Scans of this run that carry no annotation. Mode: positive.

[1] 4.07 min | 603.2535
strong (>30%): 365.136
medium (5-30%): 366.135 261.109
weak (<5%): 367.220 367.157 337.109 262.115

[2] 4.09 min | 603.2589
strong (>30%): 365.135 261.110
medium (5-30%): 366.137 262.116
weak (<5%): 367.209 367.140 366.074 365.201

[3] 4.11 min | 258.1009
strong (>30%): 258.103 240.200 240.135 215.022 197.015 178.999 164.081 163.076 160.988 117.091
medium (5-30%): 256.251 241.140 240.061 219.030 216.023 215.997 212.210 209.068 209.020 207.052 203.183 199.061 199.029 198.969 195.132 191.059 189.040 181.087 177.038 154.968 152.093 123.083 117.051 112.987 105.036 105.019

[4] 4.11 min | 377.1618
strong (>30%): 375.204 313.099 295.083 258.105 209.063 197.011
medium (5-30%): 375.074 357.214 341.205 340.197 303.140 294.759 287.193 284.039 277.076 277.060 275.214 275.067 265.140 258.081 237.046 221.123 215.031 210.993 165.083 164.100 160.987 159.064 153.104 149.065 140.062 131.091 125.071 119.077 105.033 99.058

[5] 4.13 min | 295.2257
strong (>30%): 295.222 277.211
medium (5-30%): 293.158 293.131 279.213 278.222 278.204 276.173 259.201 249.227 241.187 215.028 214.112 196.146 195.140 193.153 189.112 189.086 186.137 181.114 179.135 179.102 173.125 165.127 163.066 157.084 155.116 151.097 135.128 125.101 123.081 121.097 106.077 105.072 99.077 95.090

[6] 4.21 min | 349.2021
strong (>30%): 347.183 347.132 333.289 333.045 313.225 303.167 294.186 293.219 290.218 260.205 249.222 227.131 221.136 213.137 211.123 200.124 195.141 189.107 177.054 171.158 171.070 155.106 151.114 134.094 128.112 119.085 115.039 105.032
medium (5-30%): 347.249 333.129 315.159 303.116 199.098 193.116 167.089 131.083

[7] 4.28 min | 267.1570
strong (>30%): 265.262 265.099 259.085 251.840 251.200 249.138 233.175 226.099 223.152 221.103 215.185 215.020 191.075 189.173 180.140 177.105 152.924 141.056 123.126 99.080 85.087
medium (5-30%): 231.163

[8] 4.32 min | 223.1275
strong (>30%): 223.128
medium (5-30%): 207.115 206.119 205.087 205.001 189.117 177.055 165.001 163.082 159.075 97.066 86.097

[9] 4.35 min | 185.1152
strong (>30%): 185.115
medium (5-30%): 179.037 168.113 167.026

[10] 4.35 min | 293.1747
strong (>30%): 291.159 277.210 276.220 275.200 275.177 274.187 273.158 259.105 253.120 235.131 233.089 231.156 229.155 217.120 195.139 189.115 189.099 184.113 179.157 178.972 173.126 171.101 167.085 163.113 151.110 145.054 109.074 107.088
medium (5-30%): 277.166 228.138 185.106 179.022 149.135 137.085 135.078 111.081

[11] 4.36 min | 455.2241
strong (>30%): 455.220
medium (5-30%): 453.267 263.092 249.112
weak (<5%): 453.222 437.301 437.242 435.235 435.196 421.215 419.300 410.222 389.316 369.182 362.235 357.169 339.140 290.219 284.141 281.143 267.119 265.247 259.120 252.159 251.079 248.090 229.170 195.071 189.077 187.136 185.100 185.066 174.141 173.099 149.046 109.092

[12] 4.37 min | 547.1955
strong (>30%): 337.106
medium (5-30%): 338.108 233.074
weak (<5%): 545.303 545.259 527.272 491.254 428.204 373.192 339.116 337.019 311.219 307.158

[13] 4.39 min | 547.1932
strong (>30%): 337.104
medium (5-30%): 338.111 233.078
weak (<5%): 545.317 545.258 311.219 309.173 261.103 233.030

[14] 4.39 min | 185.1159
strong (>30%): 185.115
medium (5-30%): 180.987 178.996 171.080 167.152 167.092 163.116 151.114 145.105 144.102 129.097

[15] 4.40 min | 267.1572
strong (>30%): 265.115 261.099 251.197 250.187 249.188 249.146 233.150 231.093 227.135 225.088 209.123 183.014 147.120 143.105 141.100 127.005 106.062
medium (5-30%): 189.222 163.148

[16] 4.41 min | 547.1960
strong (>30%): 337.107
medium (5-30%): 338.109 337.019 233.077
weak (<5%): 545.273 339.100 336.994 336.183 311.191 234.071

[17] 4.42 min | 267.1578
strong (>30%): 267.156
medium (5-30%): 251.146 251.124 250.155 249.151 249.109 249.087 233.091 231.146 222.122 207.133 181.120 179.107 161.099 151.103 111.086 109.092 101.058 95.084 93.063
weak (<5%): 219.175 170.089 103.848

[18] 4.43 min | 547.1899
strong (>30%): 337.104
medium (5-30%): 338.106 337.062 233.076
weak (<5%): 545.315 544.300 261.112 234.081 233.042

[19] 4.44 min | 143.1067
strong (>30%): 143.105
medium (5-30%): 125.101 97.100

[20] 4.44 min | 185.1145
strong (>30%): 185.114
medium (5-30%): 167.141 165.107 143.085 127.096 126.130 123.112

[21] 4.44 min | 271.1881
strong (>30%): 254.132 253.187 252.207 247.012 245.067 219.126 211.189 211.162 206.201 149.049 141.089 141.061
medium (5-30%): 235.208 210.101

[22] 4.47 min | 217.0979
strong (>30%): 217.102
medium (5-30%): 199.127 198.161 183.054 177.089 160.988 157.055 105.037
weak (<5%): 106.038

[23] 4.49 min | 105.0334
strong (>30%): 105.033
medium (5-30%): 105.127 105.068 105.004

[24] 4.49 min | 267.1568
strong (>30%): 267.155
medium (5-30%): 265.118 264.059 251.189 251.161 249.187 249.145 248.171 232.143 210.123 192.130 137.090 121.101

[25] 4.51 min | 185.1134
strong (>30%): 185.116
medium (5-30%): 168.045 149.099 123.114 109.062 79.058

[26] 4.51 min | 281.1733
strong (>30%): 281.172
medium (5-30%): 279.207 265.293 265.211 265.143 263.160 261.180 259.081 245.160 237.168 234.944 226.104 225.086 225.049 220.928 211.078 211.059 207.181 199.144 199.075 185.150 169.177 149.062 137.087 109.097 98.990 97.062
weak (<5%): 153.110

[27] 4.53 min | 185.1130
strong (>30%): 185.113
medium (5-30%): 171.030 167.144 167.095 166.988 159.972 156.823 149.096 93.069 81.058

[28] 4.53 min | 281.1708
strong (>30%): 281.173 125.093 97.064
medium (5-30%): 279.219 279.156 279.116 279.073 265.254 265.193 263.228 263.206 263.176 251.120 245.220 245.138 237.095 223.134 213.185 199.172 199.083 183.095 181.164 177.163 171.113 168.120 163.140 157.101 152.151 147.070 139.116 133.057 125.121 125.060 118.041 111.108 93.066

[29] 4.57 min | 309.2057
strong (>30%): 307.230 307.152 292.207 291.185 291.171 291.103 290.162 275.195 273.178 273.145 267.104 255.170 249.151 239.203 235.168 219.093 213.104 209.032 201.128 201.079 199.113 193.128 189.112 183.081 179.104 178.130 173.135 169.128 165.098 161.103 160.113 153.048 142.118 137.126 133.109 123.115

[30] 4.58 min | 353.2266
strong (>30%): 353.227
medium (5-30%): 351.306 351.207 335.181 334.147 317.229 289.220 277.129 263.166 219.124 191.095 187.087 183.111 163.068 160.068 139.116 112.045
weak (<5%): 349.053 335.227 334.202 333.113 314.978 307.171 275.208 270.137 260.183 247.061 245.180 237.147 235.116 224.102 213.075 196.110 175.068 127.074 114.085

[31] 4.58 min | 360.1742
strong (>30%): 164.069 163.074
medium (5-30%): 341.237 325.200 323.220 312.192 309.223 287.230 245.141 243.092 242.006 217.126 211.137 210.980 205.079 202.132 199.106 196.142 193.050 193.016 191.106 183.148 183.089 173.129 173.073 169.081 160.962 155.065 149.049 148.999 141.092 137.101 133.091 113.060 109.108 93.073

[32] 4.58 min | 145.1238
strong (>30%): 145.125
medium (5-30%): 122.024 109.105 104.068 90.063 89.059 89.051 84.090
weak (<5%): 109.079 83.046

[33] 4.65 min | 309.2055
strong (>30%): 307.230 293.199 291.201 287.088 283.039 275.205 265.133 249.177 239.130 209.168 209.087 197.060 193.125 189.104 185.098 179.090 161.132 161.090 157.092 153.119 147.108 144.987 139.112 123.067 120.050
medium (5-30%): 293.155 273.175 245.178 215.018 210.069 180.124 177.142 163.112 149.061 135.105 99.077

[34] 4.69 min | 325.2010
strong (>30%): 323.210 323.183 308.219 289.193 145.104
medium (5-30%): 309.198 307.181 306.171 290.216 287.190 277.015 265.192 251.172 229.151 214.912 214.050 207.133 205.127 194.151 191.188 190.090 188.095 183.078 183.037 180.086 167.091 167.053 159.127 154.126 152.157 116.105 115.069 109.068 95.047 93.072 91.049

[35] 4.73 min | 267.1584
strong (>30%): 265.142 251.197 249.151 249.120 247.068 195.145 195.071 193.130 185.154 167.153 157.093
medium (5-30%): 251.156 231.178 224.194 220.151 205.117 191.104 189.097 163.114 133.105 99.075

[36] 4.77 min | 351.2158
strong (>30%): 349.200 333.188 261.223
medium (5-30%): 349.122 335.215 334.219 333.291 333.252 333.136 331.195 324.227 317.209 313.216 310.053 289.139 287.186 277.138 270.222 267.109 259.196 257.062 251.125 241.190 233.081 229.197 207.126 198.006 184.097 183.136 181.122 159.075 153.087 149.053 135.123 127.073 83.087

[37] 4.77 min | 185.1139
strong (>30%): 185.117 167.144
medium (5-30%): 179.989 168.150 167.107 156.988 139.103 128.068 125.062 116.083

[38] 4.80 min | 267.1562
strong (>30%): 265.140 261.074 251.204 250.176 250.145 249.193 249.152 247.239 245.048 235.102 234.174 233.201 231.143 223.210 223.171 222.205 221.020 217.072 214.048 203.176 193.128 191.168 171.102 167.105 163.145 155.053 149.063 139.074 136.115 95.046 80.061
medium (5-30%): 209.126 205.947 135.071

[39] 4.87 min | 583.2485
strong (>30%): 581.341 581.298 338.108 337.106 267.161
medium (5-30%): 581.380 581.200 580.368 493.272 443.206 412.324 411.218 401.158 372.159 367.177 365.141 340.117 337.220 336.945 319.185 305.178 271.135 269.170 269.122 268.163 261.115 243.127 227.140 222.190 219.125 211.142 209.116 181.081 175.101 156.175 133.107

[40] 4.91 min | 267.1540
strong (>30%): 267.152
medium (5-30%): 265.216 255.096 251.205 251.122 249.220 249.150 233.154 230.168 224.952 223.202 223.157 221.188 221.108 210.128 208.146 207.173 206.157 170.121 164.082 163.074 159.123 157.098 155.104 113.103 105.035 95.084
weak (<5%): 249.967 109.100

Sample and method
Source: Homo sapiens
Mass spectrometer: maXis
Preparation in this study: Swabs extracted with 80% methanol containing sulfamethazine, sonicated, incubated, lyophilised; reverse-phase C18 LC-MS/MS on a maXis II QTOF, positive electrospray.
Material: skin swab
Treatment: decomposition of donor body outdoors
Extract: 80% methanol
Method: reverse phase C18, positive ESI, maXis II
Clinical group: deceased
Study: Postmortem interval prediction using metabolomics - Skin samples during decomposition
